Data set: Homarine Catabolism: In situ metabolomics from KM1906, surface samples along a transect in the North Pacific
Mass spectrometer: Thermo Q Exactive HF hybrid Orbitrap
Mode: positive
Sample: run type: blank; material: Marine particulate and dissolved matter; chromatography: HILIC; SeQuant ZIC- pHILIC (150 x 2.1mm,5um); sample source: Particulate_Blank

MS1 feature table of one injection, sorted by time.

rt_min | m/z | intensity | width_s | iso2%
3.60 | 173.100 | 3.4e4 | 15 | -
3.60 | 101.060 | 2.5e4 | 24 | -
3.60 | 125.079 | 2.5e4 | 23 | -
3.61 | 94.546 | 7.2e4 | 15 | -
3.63 | 124.039 | 7.7e4 | 22 | -
3.63 | 205.086 | 2.7e4 | 56 | -
3.64 | 266.007 | 2.5e4 | 25 | -
3.69 | 164.101 | 4.5e4 | 14 | -
3.73 | 230.248 | 9.2e4 | 158 | -
3.73 | 133.105 | 2.8e4 | 120 | -
3.73 | 246.243 | 2.6e4 | 171 | -
3.75 | 73.077 | 7.0e4 | 10 | -
3.80 | 473.958 | 2.5e4 | 59 | -
3.81 | 438.379 | 2.7e4 | 127 | -
3.81 | 138.055 | 2.6e4 | 55 | -
3.83 | 118.123 | 9.8e4 | 32 | -
3.83 | 137.081 | 3.4e4 | 21 | -
3.83 | 191.164 | 2.5e4 | 36 | -
3.89 | 420.332 | 3.7e4 | 54 | -
3.89 | 125.082 | 2.9e4 | 89 | -
3.92 | 475.298 | 4.2e4 | 28 | -
3.92 | 86.097 | 3.3e4 | 36 | -
3.97 | 94.546 | 8.5e4 | 35 | -
3.97 | 150.085 | 3.3e4 | 41 | -
3.97 | 310.061 | 2.6e4 | 45 | -
3.97 | 196.091 | 2.4e4 | 35 | -
4.00 | 155.118 | 2.6e4 | 15 | -
4.04 | 96.056 | 4.7e4 | 12 | -
4.04 | 95.050 | 4.0e4 | 65 | -
4.04 | 120.056 | 3.0e4 | 21 | -
4.04 | 85.051 | 2.6e4 | 17 | -
4.06 | 115.087 | 5.9e4 | 14 | -
4.06 | 107.061 | 2.8e4 | 37 | -
4.06 | 97.051 | 2.7e4 | 6 | -
4.09 | 65.027 | 2.4e4 | 98 | -
4.14 | 212.212 | 2.5e4 | 10 | -
4.17 | 227.525 | 2.5e4 | 51 | -
4.20 | 110.060 | 2.4e4 | 69 | -
4.23 | 140.143 | 6.1e4 | 66 | -
4.23 | 111.056 | 5.5e4 | 91 | -
